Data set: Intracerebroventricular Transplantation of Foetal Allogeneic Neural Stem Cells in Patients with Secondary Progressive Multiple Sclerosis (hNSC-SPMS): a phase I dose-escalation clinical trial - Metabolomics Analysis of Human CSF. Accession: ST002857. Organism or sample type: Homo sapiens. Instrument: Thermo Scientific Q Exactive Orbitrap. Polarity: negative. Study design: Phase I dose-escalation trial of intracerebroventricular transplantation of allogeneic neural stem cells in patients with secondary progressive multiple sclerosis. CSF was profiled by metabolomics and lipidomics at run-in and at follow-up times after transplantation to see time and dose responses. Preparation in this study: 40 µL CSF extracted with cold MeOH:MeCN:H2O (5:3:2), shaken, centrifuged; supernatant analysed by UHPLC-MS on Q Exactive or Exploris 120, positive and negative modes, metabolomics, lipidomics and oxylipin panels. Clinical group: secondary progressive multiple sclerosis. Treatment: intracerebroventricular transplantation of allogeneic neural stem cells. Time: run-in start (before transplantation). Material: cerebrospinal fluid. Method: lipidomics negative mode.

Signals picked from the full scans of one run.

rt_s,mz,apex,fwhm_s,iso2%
123,329.0215,1.4e4,3,-
124,264.9834,2.5e4,8,-
124,233.1545,9.1e4,5,-
124,297.5809,3.4e4,8,-
124,147.0553,2.1e4,10,-
124,227.1076,1.7e4,9,-
124,243.0535,1.4e4,5,-
124,168.1021,4.1e4,63,-
124,156.1020,1.8e4,40,-
124,244.1553,1.5e4,8,-
124,321.2104,1.1e4,2,-
125,187.0871,1.5e4,6,-
125,219.1135,2.8e4,39,-
125,329.0734,2.4e4,6,-
125,203.0932,1.5e4,5,-
125,701.3330,1.3e4,5,-
125,313.1757,1.2e4,4,-
125,184.1085,9.7e3,3,-
126,228.2048,6.7e4,6,-
126,281.1874,1.5e4,9,-
126,526.2528,1.5e4,3,-
126,519.2965,1.5e4,6,-
126,393.1046,1.4e4,4,-
126,208.9497,1.3e4,5,-
126,311.0630,2.7e4,17,-
126,315.0219,2.6e4,8,-
126,301.1669,1.9e4,7,-
126,177.0661,1.5e4,9,-
126,278.1511,1.3e4,4,-
127,388.1556,4.1e4,3,-
127,247.1703,1.8e4,5,-
127,505.0177,1.6e4,5,-
127,662.0566,1.5e4,2,-
127,322.1777,1.3e4,3,-
127,554.3467,3.2e4,5,-
127,228.1239,2.7e4,10,-
127,238.9897,1.6e4,7,-
127,473.2829,1.6e4,5,-
127,595.1222,1.5e4,7,-
127,144.1019,1.3e4,4,-
128,259.1191,4.9e4,4,-
128,211.1335,1.7e4,8,-
128,216.1140,1.4e4,3,-
128,306.1823,1.1e4,5,-
128,261.1455,1.3e4,6,-
128,335.9748,1.2e4,5,-
129,166.9928,1.6e4,8,-
129,214.1890,1.6e4,6,-
129,225.1856,1.5e4,7,-
129,303.0210,1.1e4,2,-
129,211.1699,8.7e3,2,-
129,293.1797,7.1e4,4,-
129,600.1101,2.9e4,3,-
129,573.0910,2.3e4,5,-
129,173.1174,1.3e4,3,-
129,215.0928,1.2e4,6,-
130,580.3621,1.9e4,3,-
130,327.1802,1.6e4,10,-
130,526.2526,1.5e4,3,-
130,180.0772,1.2e4,7,-
130,377.0214,1.2e4,4,-
131,227.1399,2.1e4,37,-
131,375.0969,2.0e4,5,-
131,174.0665,1.6e4,8,-
131,281.2489,1.6e4,5,-
131,250.1449,1.6e4,7,-
131,313.0431,6.3e4,2,-
131,635.0372,5.6e4,3,57
131,662.0563,4.8e4,3,-
131,209.0928,2.6e4,27,-
131,231.1430,1.8e4,6,-
131,418.9591,1.7e4,2,-
131,264.1357,1.4e4,4,-
131,217.0753,1.3e4,3,-
131,238.1559,1.3e4,3,-
131,439.0689,9.2e4,2,44
131,253.0752,2.5e4,2,-
131,281.1509,1.8e4,5,-
131,294.1828,1.8e4,11,-
132,466.1113,2.2e4,3,-
132,488.1087,1.8e4,4,-
132,157.0608,1.7e4,11,-
132,164.8211,5.5e4,4,-
132,135.0552,2.0e4,23,-
132,149.0592,1.9e4,3,-
133,206.9965,1.1e5,3,-
133,157.0861,4.3e4,22,-
133,388.0611,4.0e4,9,-
133,185.1176,3.3e4,51,-
133,147.0553,2.8e4,6,-
133,132.9759,2.1e4,6,-
133,321.0626,1.1e5,3,-
133,335.5693,1.1e5,4,-
133,355.9988,1.0e5,3,-
133,221.0487,8.5e4,5,-
133,223.6773,8.1e4,3,-
133,242.0385,7.2e4,2,-
133,438.0796,7.1e4,6,-
133,355.0006,7.1e4,4,-
133,243.0356,6.1e4,5,-
133,224.6730,5.3e4,4,-
133,203.0290,5.2e4,12,-
133,284.9742,5.0e4,6,-
133,149.2003,4.5e4,2,-
133,356.9968,4.4e4,5,-
133,214.1444,4.3e4,4,-
133,451.0241,4.2e4,7,-
133,508.1209,3.8e4,10,-
133,420.0510,3.6e4,5,-
133,287.9943,3.5e4,4,-
134,499.0719,9.0e4,10,72
134,261.0417,8.5e4,3,-
134,455.0486,6.2e4,7,-
134,299.2592,6.1e4,22,-
134,526.0905,5.9e4,5,-
134,527.0202,5.8e4,5,-
134,501.0875,5.7e4,3,-
134,374.1001,4.8e4,8,-
134,425.0698,4.8e4,9,-
134,303.0027,4.7e4,5,-
134,506.0152,4.5e4,3,-
134,565.0179,4.0e4,6,-
134,192.9806,3.5e4,7,-
134,305.2158,3.4e4,6,-
134,199.1333,3.3e4,21,-
134,170.0814,2.9e4,16,-
134,200.1732,2.8e4,20,-
135,388.2740,1.1e5,5,-
135,317.0723,1.0e5,5,-
135,148.8182,1.0e5,4,-
135,305.1977,6.8e4,31,-
135,596.1024,5.9e4,6,-
135,377.0392,5.9e4,5,-
135,493.1242,4.9e4,7,-
135,277.1842,4.5e4,6,-
135,464.0965,4.2e4,18,-
135,152.0707,4.0e4,44,-
135,302.0055,5.7e4,5,-
135,597.1003,5.5e4,2,-
135,531.0463,4.9e4,3,-
135,395.0683,4.4e4,8,-
135,389.2714,4.0e4,5,-
135,361.0808,3.7e4,6,-
135,168.0657,3.4e4,7,-
135,431.0870,3.1e4,7,-
136,242.1759,5.4e4,9,-
136,140.0706,1.1e5,54,-
136,236.1401,4.9e4,9,-
136,224.1404,3.5e4,3,-
136,208.1083,3.4e4,5,-
136,490.9986,2.9e4,4,-
136,186.1129,2.8e4,8,-
136,146.0714,1.7e4,4,-
137,203.0290,3.7e4,3,-
137,464.0586,3.5e4,7,-
137,212.1034,3.1e4,2,-
137,220.1091,2.9e4,2,-
137,297.2436,9.2e4,28,-
137,148.0758,9.0e4,25,-
137,493.0693,7.9e4,3,-
137,435.0662,5.3e4,8,-
137,236.9771,4.0e4,90,-
137,141.0658,3.1e4,20,-
137,179.0818,2.8e4,7,-
137,167.0898,2.6e4,10,-
137,205.0975,2.5e4,2,-
137,219.1133,2.3e4,4,-
137,196.1084,2.1e4,4,-
138,279.1717,3.8e4,3,-
138,341.2077,3.2e4,4,-
138,157.0608,2.5e4,6,-
138,227.1653,2.2e4,2,-
138,174.9917,2.1e4,4,-
138,509.0829,9.4e4,4,-
138,255.1349,4.1e4,8,-
138,407.2653,3.8e4,2,-
138,130.0398,3.7e4,5,-
138,192.1137,3.6e4,8,-
138,173.0713,2.6e4,5,-
139,152.9670,1.1e5,8,-
139,247.0313,1.1e5,5,-
139,140.0705,8.2e4,5,-
139,202.0289,7.8e4,4,-
139,425.0697,5.8e4,2,-
139,390.8815,4.3e4,8,-
139,282.9776,4.2e4,7,-
139,206.1626,3.4e4,3,-
139,224.6758,2.8e4,3,-
139,213.0253,2.7e4,3,-
139,225.0615,1.1e5,5,-
139,470.0884,1.0e5,4,-
139,207.0872,1.0e5,5,-
139,281.9799,6.7e4,4,-
139,147.0292,6.6e4,5,-
139,153.0021,5.1e4,11,-
139,195.0145,4.1e4,6,-
139,390.3116,4.1e4,7,-
139,203.0289,3.5e4,3,-
139,169.0159,2.6e4,2,-
140,193.0351,1.1e5,5,-
140,169.0336,7.1e4,5,-
140,179.0193,6.7e4,6,-
140,340.2037,6.4e4,4,-
140,211.0459,5.7e4,5,-
140,133.9847,4.6e4,6,-
140,424.0742,4.4e4,4,-
140,433.1022,4.1e4,7,-
140,228.1238,3.5e4,6,-
140,187.0222,3.5e4,4,-
140,210.1243,2.8e4,6,-
140,158.0812,2.4e4,9,-
140,152.0818,2.1e4,4,-
140,432.3049,6.0e4,14,-
140,504.0359,4.7e4,13,-
140,284.2676,4.5e4,69,-
140,136.9720,3.3e4,4,-
140,241.1809,3.0e4,5,-
140,137.0264,2.1e4,5,-
141,731.0668,8.9e4,5,-
141,463.3280,6.5e4,3,-
141,506.0155,6.1e4,8,-
141,490.9980,6.0e4,5,-
141,508.0306,5.3e4,9,-
141,507.0138,4.6e4,6,-
141,151.9873,4.2e4,5,-
141,565.0173,4.0e4,6,-
141,388.8633,3.8e4,7,-
141,235.9786,3.7e4,56,-
141,519.1040,3.6e4,6,-
142,457.0643,9.0e4,6,-
142,244.9975,8.8e4,5,-
142,821.1167,8.8e4,3,-
142,418.9587,8.6e4,11,-
142,507.1392,8.0e4,6,-
142,454.0694,7.9e4,9,-
142,493.1242,7.5e4,5,-
142,287.0447,6.8e4,5,-
142,517.0301,6.6e4,3,-
142,488.1084,6.4e4,7,-
142,479.1084,6.2e4,8,-
142,655.0686,5.9e4,6,-
142,283.9946,5.7e4,12,-
142,505.0177,5.7e4,6,-
142,306.9612,5.2e4,3,-
142,491.0899,5.1e4,4,-
142,465.0928,5.0e4,3,-
142,154.9462,4.5e4,13,-
142,152.0120,4.3e4,6,-
142,209.0304,4.2e4,6,-
142,156.0656,2.4e4,6,-
142,143.0701,2.3e4,9,-
142,429.0467,1.1e5,7,-
142,359.0476,9.4e4,7,-
142,274.9718,9.3e4,3,-
142,453.0920,4.5e4,4,-
142,598.0818,4.5e4,6,-
142,397.2453,4.4e4,4,-
142,184.0973,3.7e4,6,-
142,234.1248,2.9e4,4,-
143,593.1222,6.2e4,5,-
143,238.9689,2.6e4,9,-
144,371.1198,6.6e4,5,-
144,286.1663,5.3e4,9,-
144,301.1444,3.5e4,6,-
144,225.1242,3.4e4,4,-
145,301.0410,9.5e4,6,-
145,159.9446,9.2e4,4,-
145,583.0285,7.0e4,7,-
145,430.6854,6.4e4,7,-
145,583.0481,5.7e4,6,-
145,313.6562,5.4e4,3,-
145,623.1253,5.4e4,7,-
145,507.0487,5.0e4,10,-
145,173.0245,5.0e4,4,-
145,155.0814,3.6e4,3,-
145,172.0970,3.5e4,10,-
147,430.0173,9.8e4,4,-
147,659.0274,5.6e4,6,-
147,316.0577,5.5e4,7,-
147,639.0346,4.9e4,9,-
147,211.1447,4.1e4,5,-
147,358.9934,6.8e4,9,-
147,527.0202,5.7e4,10,-
147,226.1442,4.9e4,31,-
147,130.0398,4.6e4,7,-
147,192.9805,3.8e4,5,-
148,313.0426,1.1e5,9,-
148,223.6815,7.9e4,6,-
148,391.0195,7.8e4,3,-
148,282.9856,4.8e4,5,-
148,150.0549,3.8e4,10,-
148,126.9037,3.1e4,14,-
148,239.1633,5.8e4,4,-
148,159.9746,5.0e4,9,-
149,203.0291,5.9e4,11,-
149,436.2057,5.2e4,21,-
149,356.9968,4.9e4,2,-
149,422.8488,2.8e4,3,-
149,259.1188,8.5e4,8,-
149,182.0816,5.0e4,128,-
149,554.3464,5.0e4,12,-
149,213.1492,4.7e4,13,-
149,143.1067,4.2e4,11,-
149,165.1025,2.2e4,3,-
149,355.9987,1.1e5,13,-
149,333.1385,8.4e4,9,-
149,600.1098,6.9e4,8,-
149,302.0059,6.3e4,4,-
149,455.0485,4.2e4,4,-
150,302.0228,5.4e4,16,-
150,248.1409,5.2e4,4,-
150,371.1209,4.1e4,3,-
150,143.0451,7.5e4,18,-
150,283.0292,5.0e4,3,-
150,188.1286,3.7e4,24,-
150,152.0706,3.6e4,4,-
150,148.8202,3.5e4,2,-
150,170.0814,3.4e4,4,-
151,613.0760,1.1e5,5,-
151,567.0883,1.1e5,2,-
151,323.0473,1.0e5,10,-
151,253.0750,1.0e5,3,-
151,179.0558,9.6e4,3,-
151,493.0692,6.8e4,7,-
151,525.0408,5.6e4,9,-
151,192.9807,3.5e4,3,-
152,261.0418,9.3e4,14,-
152,388.0617,8.4e4,13,-
152,343.0372,6.4e4,2,-
152,327.0939,5.3e4,3,-
153,224.6711,1.1e5,9,-
153,242.0385,8.8e4,20,-
153,208.9759,7.7e4,10,-
153,338.9901,6.6e4,6,-
154,223.1447,1.1e5,20,-
154,501.0693,7.9e4,11,-
154,224.6761,7.5e4,9,-
155,433.0288,1.1e5,12,-
155,243.0356,1.0e5,9,-
155,228.1600,9.8e4,22,-
155,355.0007,8.7e4,14,-
155,253.2169,8.7e4,17,-
155,271.0130,7.9e4,18,-
156,165.2609,1.1e5,9,-
156,149.1981,8.5e4,9,-
156,407.2655,8.1e4,7,-
157,649.1264,1.0e5,3,-
157,910.1893,9.0e4,4,-
157,212.1288,7.5e4,8,-
157,321.0625,7.2e4,10,-
158,157.0345,3.3e4,5,-
158,598.1303,5.6e4,4,-
158,193.0979,3.3e4,5,-
159,242.1758,7.9e4,5,-
159,660.0281,6.8e4,6,-
159,184.0972,3.1e4,4,-
159,450.0611,9.7e4,5,-
159,493.0690,6.9e4,3,-
159,525.2484,5.0e4,6,-
160,460.8448,8.3e4,8,-
160,658.1574,6.5e4,6,-
160,167.0816,5.1e4,9,-
160,511.1172,8.1e4,4,-
160,228.1599,6.6e4,4,-
160,371.1206,6.6e4,9,-
160,152.0707,3.3e4,6,-
161,659.0270,1.1e5,11,-
161,819.1754,4.7e4,4,-
161,226.1440,4.1e4,4,-
161,173.0242,3.0e4,3,-
162,699.0760,1.1e5,2,-
162,893.1563,1.0e5,9,-
162,333.1384,1.0e5,13,-
162,206.9961,9.5e4,4,-
162,596.1559,8.4e4,5,-
162,157.0972,5.8e4,10,-
162,421.0486,1.1e5,6,-
162,305.9641,1.1e5,8,-
162,170.1178,1.1e5,34,-
162,397.0669,1.0e5,11,-
162,436.2063,9.3e4,9,-
162,190.0977,3.8e4,6,-
163,655.4221,1.0e5,5,-
164,236.9918,9.1e4,15,-
164,306.9612,8.7e4,6,-
165,137.0708,9.8e4,19,-
165,730.1781,8.8e4,6,-
166,223.1232,1.1e5,6,-
166,179.9040,1.1e5,24,-
166,575.1070,1.0e5,10,-
166,965.1952,8.7e4,5,-
166,316.0576,7.8e4,12,-
166,585.1001,7.7e4,8,-
167,734.0662,8.4e4,8,-
167,538.1325,7.3e4,6,-
167,187.0089,6.2e4,15,-
167,159.9475,3.9e4,10,-
168,407.2653,1.0e5,13,-
168,737.0945,8.2e4,6,-
168,418.9602,7.1e4,10,-
